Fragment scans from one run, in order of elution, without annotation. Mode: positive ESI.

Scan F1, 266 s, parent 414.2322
strong (>30%): 133.086
medium (5-30%): 281.135 221.101 213.159 195.099 177.112 140.143 133.049
weak (<5%): 325.162 223.094 181.084 179.068 177.075 117.091

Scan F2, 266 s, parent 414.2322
strong (>30%): 397.308
medium (5-30%): 353.304 309.288 265.208 221.190 177.128 133.088
weak (<5%): 397.939 325.319

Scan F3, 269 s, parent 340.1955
strong (>30%): 323.372 322.373 295.370
medium (5-30%): 325.100 308.315 304.346 296.161 281.278 265.324 264.290 258.185 234.999 231.163 226.764 172.179 168.068 162.199 147.916 145.090
weak (<5%): 311.348 280.044 224.256 217.194 161.147 156.078 122.165

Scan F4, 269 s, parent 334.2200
strong (>30%): 317.299 316.298 271.190
medium (5-30%): 299.365 289.192 253.151 243.052 215.133 213.112 199.166 169.124 157.068 155.119 143.109 137.063 125.139 123.161 115.066 113.151 111.095 109.119
weak (<5%): 237.293 229.205 200.083 191.229 167.192 151.182 139.153

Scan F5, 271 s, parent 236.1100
strong (>30%): 159.133
medium (5-30%): 219.210 218.278 159.813

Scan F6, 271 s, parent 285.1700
strong (>30%): 239.281 229.194 197.232 123.135
medium (5-30%): 254.713 254.015 243.271 237.006 223.180 213.202 207.196 198.095 185.216 184.205 171.201 168.894 167.185 165.205 155.051 149.105 141.169 131.108 125.104 112.953

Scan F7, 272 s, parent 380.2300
strong (>30%): 362.341 317.335
medium (5-30%): 363.285 348.400 345.381 335.298 320.368 299.276 292.347 285.957 274.280 271.315 266.181 263.314 246.287 213.195 183.209 157.134 139.149 115.156 99.123 95.115
weak (<5%): 361.418 307.242 287.275 193.197 141.101 125.020

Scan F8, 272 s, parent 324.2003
strong (>30%): 255.156 165.088
medium (5-30%): 267.120 251.125 211.130 209.114 193.083 151.073 140.143 123.080
weak (<5%): 233.150 183.064 181.083 169.085 138.127 137.096

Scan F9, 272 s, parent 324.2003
strong (>30%): 307.373 255.305
medium (5-30%): 265.315 253.274 251.292 249.208 211.236 209.231 167.118 137.092
weak (<5%): 268.292 233.254 191.166 163.172

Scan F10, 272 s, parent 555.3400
strong (>30%): 537.519 497.480 479.362 461.240
medium (5-30%): 538.574 536.657 523.433 498.483 495.387 481.476 467.432 443.457 435.319 427.381 423.292 409.442 403.428 397.337 382.752 367.363 365.229 295.336 267.218 215.175 181.120 157.135 137.104 123.125

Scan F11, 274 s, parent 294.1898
strong (>30%): 277.292 266.141 231.291 210.203 193.766 180.199 141.097 140.167 99.083
medium (5-30%): 286.300 275.203 259.711 252.230 247.750 238.271 224.131 223.248 220.279 211.758 208.095 189.104 126.157 121.127 117.993 115.152 113.109 98.035 67.881

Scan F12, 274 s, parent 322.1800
strong (>30%): 305.324 304.381
medium (5-30%): 303.214 290.301 288.125 227.081 161.997 152.085 139.075 137.158
weak (<5%): 268.093 243.771 187.147 154.804 147.074

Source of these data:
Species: Homo sapiens
MS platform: LTQ Orbitrap Velos
This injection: time: 12 h; material: primary human airway epithelial cells; method: lipidomics LC-MS/MS positive mode, HSS T3 column, LTQ Orbitrap Velos; treatment: mock infection
Title: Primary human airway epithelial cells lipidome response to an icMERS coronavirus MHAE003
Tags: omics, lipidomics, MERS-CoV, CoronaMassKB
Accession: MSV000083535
